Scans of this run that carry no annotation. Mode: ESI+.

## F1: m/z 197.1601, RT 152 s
152.1291[100.0]|112.0981[53.5]|
86.0921[42.6]|84.1031[35.2]|
180.1321[22.3]|169.1891[13.7]|
141.1011[6.6]|85.0701[6.6]|
129.1290[5.7]|153.1260[5.6]|
179.1741[5.4]|96.0731[4.3]|
154.1180[2.5]|150.1271[2.4]|
170.1950[2.2]|170.9830[2.2]|
66.9690[2.2]

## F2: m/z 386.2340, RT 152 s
320.1891[100.0]|350.1800[51.3]|
368.1960[40.6]|321.1821[16.2]|
351.1431[12.1]|242.1461[10.6]|
369.1970[10.2]|223.1391[5.5]|
332.1750[4.1]

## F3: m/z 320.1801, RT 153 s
225.2261[100.0]|303.1721[19.7]|
197.1741[19.2]|207.1081[10.6]|
226.1570[10.2]|169.1111[4.9]|
141.0581[3.8]|302.1311[3.6]|
195.1980[3.2]|162.0551[2.8]|
304.0890[2.8]|261.0700[2.7]|
235.1201[2.5]|198.1181[2.4]|
152.0880[2.2]|96.0591[2.2]

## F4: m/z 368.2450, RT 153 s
350.2231[100.0]|320.1690[79.8]|
332.1840[40.0]|223.1661[30.9]|
351.1571[17.6]|321.0760[7.9]|
195.0021[6.5]|224.1381[4.0]|
341.0650[3.3]|268.1011[2.9]|
196.1910[2.7]|349.3241[2.7]|
333.1510[2.6]|340.1200[2.6]|
255.0351[2.2]

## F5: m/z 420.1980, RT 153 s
354.1931[100.0]|402.2081[57.0]|
384.1471[48.6]|350.1731[12.9]|
276.1301[11.9]|403.1591[10.3]|
355.1151[10.1]|234.0710[7.3]|
366.1490[6.4]|351.3451[5.8]|
257.0670[4.9]|385.1351[3.5]|
401.1100[3.1]|212.0851[2.9]|
278.1280[2.1]

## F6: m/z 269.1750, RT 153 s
251.1731[100.0]|155.0741[68.3]|
127.0211[23.3]|212.1641[19.2]|
252.1351[8.5]|172.0821[7.6]

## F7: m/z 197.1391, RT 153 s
152.1401[100.0]|86.0341[66.1]|
112.1231[43.7]|84.0931[23.5]|
85.0191[14.6]|180.2141[14.6]|
141.1251[10.2]|179.1951[6.4]|
153.0960[5.3]|113.0801[4.5]|
96.0441[3.7]|181.1841[2.6]|
151.1861[2.5]|67.9551[2.3]

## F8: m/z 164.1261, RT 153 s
146.0491[100.0]|136.0071[92.2]|
135.1731[65.5]|118.1581[49.0]|
137.0761[33.4]|148.0421[21.2]|
108.0550[16.1]|147.0281[15.0]|
106.9600[12.4]|121.0380[9.4]|
149.1340[8.0]|119.0871[7.0]|
123.0920[5.4]|134.1140[5.3]|
122.0261[5.0]

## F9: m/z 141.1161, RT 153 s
85.0131[100.0]|113.1131[60.4]|
124.0791[7.8]|98.0371[3.0]|
123.0550[2.3]

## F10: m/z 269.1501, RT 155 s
251.1291[100.0]|115.1081[50.8]|
155.0021[50.4]|127.1101[23.9]|
252.1501[12.2]|212.1720[9.1]|
182.1060[3.6]|156.1671[2.2]

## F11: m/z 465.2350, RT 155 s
269.1590[100.0]|212.1570[57.0]|
352.1680[16.5]|380.2000[15.6]|
447.1421[14.6]|270.1731[13.2]|
448.1441[12.9]|430.2061[9.6]|
251.1520[9.5]|213.1131[7.4]|
155.0640[4.5]|254.1231[3.5]|
317.3270[2.8]|431.3260[2.6]|
351.1400[2.5]|282.1060[2.2]|
267.0700[2.0]

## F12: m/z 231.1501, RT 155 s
186.0791[100.0]|120.0931[75.7]|
112.1071[46.4]|84.0590[25.0]|
214.1620[23.1]|85.0580[18.5]|
187.1141[15.0]|175.0730[8.3]|
121.0971[6.9]|203.0601[6.2]|
213.1641[4.5]|212.2541[4.0]|
130.0721[3.8]|204.0491[3.3]|
90.9530[2.9]|171.0481[2.8]|
113.0821[2.0]

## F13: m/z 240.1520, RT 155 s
223.1491[100.0]|108.0080[43.7]|
194.1621[33.0]|195.1471[29.7]|
148.9800[19.7]|212.1420[19.5]|
222.1841[12.8]|213.1490[10.8]|
197.1221[10.2]|211.2221[7.7]|
198.0291[6.9]|169.0781[5.7]|
224.0891[5.4]|165.8671[5.2]|
151.0301[4.8]|149.9751[4.6]|
192.0861[3.8]|210.0860[3.6]|
130.0240[3.5]|138.1001[3.4]|
154.9541[3.1]|196.0991[2.9]|
109.1080[2.7]|207.9031[2.5]|
169.8950[2.3]

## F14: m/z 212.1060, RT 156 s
182.0971[100.0]|165.1360[70.9]|
97.0621[62.7]|194.1171[36.2]|
168.1781[28.2]|156.0810[27.5]|
112.1230[27.3]|182.9341[19.9]|
138.0410[19.4]|165.9940[18.0]|
140.1101[14.6]|169.0130[12.8]|
126.0811[12.4]|150.0990[6.3]|
99.0380[5.9]|107.9551[5.6]|
80.9151[5.5]|128.0660[5.2]|
195.1051[5.1]|148.0940[5.0]|
154.9911[4.9]|96.0330[4.7]|
129.1181[4.2]|110.0591[4.1]|
126.9501[4.1]|82.9771[3.8]|
150.9960[3.8]|85.0341[3.7]|
176.1501[3.5]|98.0320[3.4]|
170.1040[3.4]|193.1511[3.4]|
86.0700[3.4]|124.9471[2.9]|
152.9340[2.7]|130.9120[2.5]

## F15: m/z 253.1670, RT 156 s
210.1610[100.0]|182.2021[94.2]|
225.1171[88.7]|211.1240[53.2]|
236.1361[38.8]|138.0601[32.3]|
183.1320[19.0]|226.0781[16.6]|
194.0930[10.2]|212.0790[5.9]|
237.1431[5.3]|235.1711[4.6]|
112.0631[4.2]|138.9541[4.2]|
155.0951[4.0]|224.1971[3.9]|
193.1890[3.6]|208.1231[3.3]|
140.0681[3.3]|97.0780[3.0]|
114.0401[2.6]|165.0980[2.4]

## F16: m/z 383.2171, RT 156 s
286.1561[100.0]|287.1481[16.9]|
173.1631[13.4]|171.1281[8.0]|
116.1071[5.8]|268.1521[4.9]|
296.1330[4.7]|211.0540[3.9]

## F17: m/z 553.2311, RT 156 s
383.1911[100.0]|384.1171[21.7]|
438.0791[18.7]|286.1521[9.1]|
456.1410[6.4]|381.1960[5.1]|
439.1790[5.0]|268.0200[4.4]|
535.2021[3.9]|382.1851[3.5]|
440.0981[2.8]|536.1971[2.2]|
384.9751[2.1]|365.1660[2.0]

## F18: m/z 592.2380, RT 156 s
574.2031[100.0]|495.1981[93.9]|
564.2241[47.8]|535.2350[43.7]|
575.3940[31.5]|565.2661[20.5]|
496.1010[19.9]|536.0991[16.8]|
383.2400[16.1]|478.2411[15.9]|
479.3611[15.4]|382.1980[14.9]|
477.2721[14.0]|438.2971[10.8]|
325.3231[10.7]|354.1270[10.0]|
364.0770[8.3]|381.3361[7.3]|
422.2020[7.1]|547.3680[6.9]|
439.2671[6.4]|480.0821[6.1]|
392.3411[5.6]|337.1051[5.4]|
507.6981[4.9]|228.0540[4.7]|
556.2620[4.5]|223.9390[4.2]|
563.4260[3.5]|269.0970[3.5]|
548.2050[3.5]|393.1160[3.4]|
461.0991[3.3]|211.0760[3.2]|
423.1080[3.2]|467.1040[3.2]

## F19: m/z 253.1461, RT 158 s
210.1771[100.0]|225.1671[94.4]|
182.2051[85.4]|211.1911[53.8]|
236.1380[37.5]|138.0671[32.3]|
183.2031[13.2]|226.1581[12.3]|
237.1360[7.0]|194.1071[6.5]|
212.0951[5.5]|155.0901[4.2]|
112.0950[4.1]|139.1241[3.2]|
140.0660[3.1]|114.0561[3.1]|
235.1000[3.0]|193.1411[2.9]|
97.0290[2.7]|208.1371[2.3]|
180.1790[2.2]

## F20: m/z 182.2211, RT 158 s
166.0921[100.0]|165.1260[88.4]|
70.0411[58.3]|98.0791[30.4]|
138.1220[27.8]|97.0981[25.7]|
86.1040[19.1]|87.0921[10.9]|
71.0771[9.3]|109.0400[4.0]|
96.0460[3.7]|127.0711[3.3]|
136.1271[2.6]|166.9061[2.3]

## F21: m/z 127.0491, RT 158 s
99.1361[100.0]|70.0111[11.9]|
98.0811[5.8]

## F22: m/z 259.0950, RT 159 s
231.0871[100.0]|212.1811[91.6]|
210.1181[74.6]|203.0651[37.8]|
175.0381[22.2]|120.1090[21.4]|
97.0431[20.8]|143.0861[20.4]|
213.1761[15.7]|130.1021[14.4]|
164.1651[14.0]|211.1061[13.5]|
241.1451[12.7]|84.0271[11.3]|
112.0741[10.0]|182.1691[9.9]|
232.0101[9.5]|214.1211[8.8]|
230.1101[7.6]|202.0441[6.6]|
86.1010[5.4]|184.0181[5.2]|
186.0970[4.6]|157.0611[4.6]|
240.1031[4.1]|158.0781[3.9]|
154.0660[3.5]|194.1981[3.3]|
91.0950[3.1]|168.0371[3.1]|
242.1181[2.9]|156.0440[2.8]|
147.1881[2.8]|166.0900[2.3]|
142.0450[2.2]|143.9831[2.1]

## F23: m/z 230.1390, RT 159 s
212.1110[100.0]|98.1131[82.2]|
170.0851[59.2]|86.0211[42.4]|
152.1411[33.2]|110.0480[30.6]|
128.1150[28.6]|186.1341[19.3]|
127.0011[16.9]|122.0731[16.4]|
194.0571[16.0]|212.9501[13.9]|
184.2290[13.8]|202.0691[13.0]|
98.9981[11.5]|158.0751[11.1]|
88.0830[9.4]|84.9141[9.3]|
173.9081[8.7]|153.0970[8.6]|
143.9650[8.2]|80.9750[7.8]|
156.0151[7.8]|183.0551[7.3]|
126.1401[7.0]|115.0830[6.4]|
166.0320[6.3]|201.0840[6.0]|
200.0300[5.8]|84.0170[5.6]|
113.0780[5.4]|165.0430[5.3]|
171.1751[5.0]|114.1271[4.7]|
185.1940[4.5]|97.0070[4.4]

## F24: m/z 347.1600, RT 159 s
329.1781[100.0]|281.1761[78.2]|
330.0981[11.3]|203.1640[9.8]|
311.1611[7.7]|328.2461[7.1]|
304.0561[3.5]|318.1141[2.6]|
222.0681[2.5]|258.1011[2.2]|
270.1171[2.1]|204.0910[2.1]

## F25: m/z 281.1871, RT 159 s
235.1431[100.0]|236.1350[29.5]|
210.0701[25.7]|122.0611[16.4]|
164.0681[13.6]|168.0871[11.5]|
99.0351[5.6]|263.0970[4.7]|
211.1151[3.8]|165.0391[2.5]|
123.0450[2.4]

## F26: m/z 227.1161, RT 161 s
199.0951[100.0]|179.1360[89.4]|
125.1011[62.3]|153.0571[44.7]|
182.1171[23.1]|198.1581[21.9]|
115.1001[16.5]|180.1611[16.1]|
200.0761[12.2]|210.0990[11.8]|
151.0050[6.5]|153.9371[4.7]|
126.0671[4.1]|84.1130[3.9]|
70.0731[3.4]|142.0820[3.2]|
197.1481[3.2]|170.0631[3.2]|
141.1251[3.0]|74.9700[2.8]|
136.0861[2.6]|181.1080[2.6]|
113.1430[2.4]|209.1301[2.4]|
87.0521[2.2]

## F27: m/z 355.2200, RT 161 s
307.1880[100.0]|337.1811[86.0]|
309.1781[28.9]|261.1711[25.3]|
210.1211[23.8]|196.1011[22.3]|
258.1360[21.9]|181.1891[19.4]|
338.1891[15.7]|308.1561[13.4]|
319.1781[13.2]|229.1771[11.0]|
311.1771[9.6]|227.1411[8.8]|
150.0741[7.9]|166.0891[7.4]|
310.1331[7.1]|239.1241[6.3]|
291.1451[4.9]|281.1880[4.6]|
178.0780[4.6]|211.0691[4.2]|
148.1131[4.2]|160.0220[4.0]|
259.2060[3.9]|111.0411[3.9]|
240.0691[3.4]|327.1901[3.1]|
179.0711[2.9]|180.1081[2.9]|
153.0991[2.7]|262.2010[2.7]|
206.0780[2.2]|176.0500[2.2]|
233.1380[2.2]|218.1191[2.1]

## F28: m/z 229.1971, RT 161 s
70.0611[100.0]|183.1751[69.1]|
84.0900[63.6]|116.1200[19.4]|
212.0130[18.9]|115.0421[18.9]|
201.0810[14.2]|184.2130[12.3]|
128.0921[9.1]|85.9001[7.6]|
210.1760[6.9]|219.9820[6.8]|
200.1561[5.7]|213.0060[5.1]|
70.9920[4.5]|187.0760[3.2]

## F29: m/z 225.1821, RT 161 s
197.1721[100.0]|141.0871[30.4]|
169.0981[16.2]|84.0851[12.8]|
113.0921[11.3]|198.1550[9.1]|
86.0741[8.9]|112.1211[7.2]|
85.0081[5.3]|180.1011[3.6]|
207.1241[3.1]|152.1131[2.2]

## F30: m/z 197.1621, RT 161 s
152.1171[100.0]|112.0951[43.6]|
86.0931[43.4]|178.0560[36.4]|
171.0481[36.0]|169.0851[27.8]|
84.0641[26.0]|179.0200[23.3]|
180.1061[18.8]|153.0660[10.8]|
129.0560[10.5]|151.0681[7.0]|
141.0981[6.7]|181.0100[6.6]|
83.1060[6.1]|85.0240[4.3]|
166.0800[4.1]|170.0291[3.7]|
168.0630[3.6]|113.0810[3.5]|
67.0260[2.9]|96.0410[2.7]|
134.9780[2.5]

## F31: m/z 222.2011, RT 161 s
150.0151[100.0]|195.1361[78.8]|
205.0030[34.4]|204.1330[31.8]|
194.1561[24.2]|150.9711[19.1]|
180.0830[18.2]|167.0830[8.9]|
177.0651[7.8]|162.1261[7.3]|
164.9561[6.6]|180.9820[6.3]|
176.0750[6.1]|108.0881[6.0]|
193.0500[5.6]|197.1441[5.3]|
151.9851[5.3]|195.9571[4.9]|
192.1030[4.9]|163.0581[4.4]|
178.0330[4.0]|178.9501[3.9]|
159.0451[3.6]|186.9250[2.6]|
149.1761[2.6]|153.1890[2.5]|
175.1280[2.4]|164.0391[2.3]|
169.0921[2.2]

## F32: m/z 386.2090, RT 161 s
320.1641[100.0]|368.1871[73.1]|
350.2341[50.4]|321.1430[16.4]|
369.1890[15.6]|242.1821[15.3]|
351.1741[12.9]|332.2740[6.8]|
367.1671[6.3]|338.2191[6.1]|
223.2201[5.6]|252.1710[3.8]|
357.2751[3.6]|339.1391[3.4]|
359.0261[3.2]|340.1701[2.5]|
358.1541[2.5]|243.1251[2.5]|
342.2671[2.4]|362.8331[2.3]|
253.2751[2.3]

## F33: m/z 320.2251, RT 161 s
225.1730[100.0]|207.1271[56.7]|
226.0801[22.5]|197.1591[17.8]|
303.1360[16.9]|208.1351[9.0]|
252.1520[7.0]|162.0661[6.4]|
302.1181[5.6]|304.2310[3.7]|
169.1050[2.7]|261.0340[2.7]|
113.1271[2.7]|235.2561[2.5]|
195.1630[2.2]

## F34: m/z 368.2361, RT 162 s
320.1530[100.0]|350.1381[85.3]|
351.1981[33.4]|332.2321[25.5]|
223.1930[19.5]|321.1400[13.0]|
341.0721[12.0]|340.1730[9.4]|
333.0370[9.3]|293.0751[8.2]|
252.2361[7.5]|242.1770[6.7]|
225.2521[5.9]|224.0871[5.5]|
338.1941[5.2]|324.2951[4.6]|
193.9670[4.6]|278.7031[4.4]|
253.0760[4.1]|266.0160[3.7]|
226.2480[3.4]|183.1611[3.4]|
268.1251[3.3]|336.1410[3.2]|
354.8351[3.2]|297.3331[3.1]|
331.0271[3.1]|283.0060[2.9]|
334.2220[2.9]|195.0510[2.7]|
303.0930[2.6]|269.2520[2.4]|
208.0210[2.4]|229.0990[2.2]|
309.2610[2.2]|352.2430[2.1]

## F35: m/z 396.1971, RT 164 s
368.2401[100.0]|297.1701[25.0]|
378.1660[13.3]|254.1331[9.7]|
325.2220[7.0]|169.1111[6.7]|
351.2111[5.7]|226.0981[5.1]|
299.2031[3.6]|250.1651[3.4]|
197.1651[2.9]|186.1411[2.8]|
369.1861[2.6]|268.1050[2.0]

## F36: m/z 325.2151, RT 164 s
297.1861[100.0]|169.1421[19.7]|
250.1831[18.9]|197.0971[12.4]|
226.1041[11.6]|298.1631[10.6]|
254.0661[10.1]|307.1020[2.8]|
280.1381[2.7]|308.0540[2.7]|
169.9981[2.4]|227.1620[2.3]|
251.1040[2.1]

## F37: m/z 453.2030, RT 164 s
435.2291[100.0]|436.1591[64.6]|
434.1331[60.4]|425.1811[56.7]|
424.1941[20.1]|408.2121[18.1]|
404.1391[16.9]|384.0991[16.2]|
417.1451[15.9]|426.2081[15.5]|
405.1781[14.8]|354.0540[13.9]|
379.1910[13.5]|339.1280[12.9]|
418.2050[11.9]|309.3801[10.5]|
380.1880[10.0]|383.2190[9.9]|
257.0630[9.1]|407.3461[8.7]|
445.0611[8.6]|254.0821[8.4]|
416.2801[8.2]|308.2251[7.9]|
394.4441[7.8]|311.1641[7.8]|
297.2180[7.6]|341.0930[7.2]|
325.1080[7.0]|437.2851[7.0]|
429.8881[6.7]|385.0591[6.6]|
420.0861[6.4]|310.1330[5.8]|
388.1240[5.7]|338.1680[5.5]

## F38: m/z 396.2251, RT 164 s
339.2260[100.0]|268.1471[11.3]|
197.0950[10.9]|311.3071[10.7]|
338.4071[8.7]|297.1320[7.3]|
378.1820[6.3]|368.2540[5.5]|
340.0771[4.6]|240.1361[4.3]|
169.1381[3.7]|351.0940[2.0]

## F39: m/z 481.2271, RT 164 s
238.1141[100.0]|412.2251[94.7]|
464.1920[72.8]|406.1311[66.7]|
210.1140[65.7]|465.2601[33.6]|
436.2570[26.6]|407.1741[23.2]|
413.0511[22.4]|463.3221[21.1]|
272.0911[20.9]|285.1161[18.8]|
378.2811[18.3]|283.0641[18.1]|
182.1190[13.3]|193.1510[13.2]|
337.0560[12.8]|389.3430[12.2]|
394.2141[11.8]|311.2941[11.4]|
439.2050[11.1]|239.0450[10.5]|
387.0970[10.4]|461.9990[8.9]|
194.1280[8.4]|365.8391[8.1]|
169.0911[8.0]|165.1470[7.5]|
379.2440[7.4]|367.9790[7.1]|
325.2410[6.0]|211.0530[5.7]|
472.8720[5.6]|423.4680[5.5]|
195.2440[5.4]|386.3160[5.3]

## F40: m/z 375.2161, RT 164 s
357.1750[100.0]|309.1561[60.7]|
231.1721[11.9]|339.1880[8.1]|
358.1350[6.9]|310.1700[3.2]

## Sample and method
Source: Trichophyton erinacei
Acquired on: Orbitrap Fusion
Run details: material: culture broth extract; extract: HP-20 resin, acetone eluate; strain: IMI 101051; medium: Sabouraud dextrose broth
Dataset: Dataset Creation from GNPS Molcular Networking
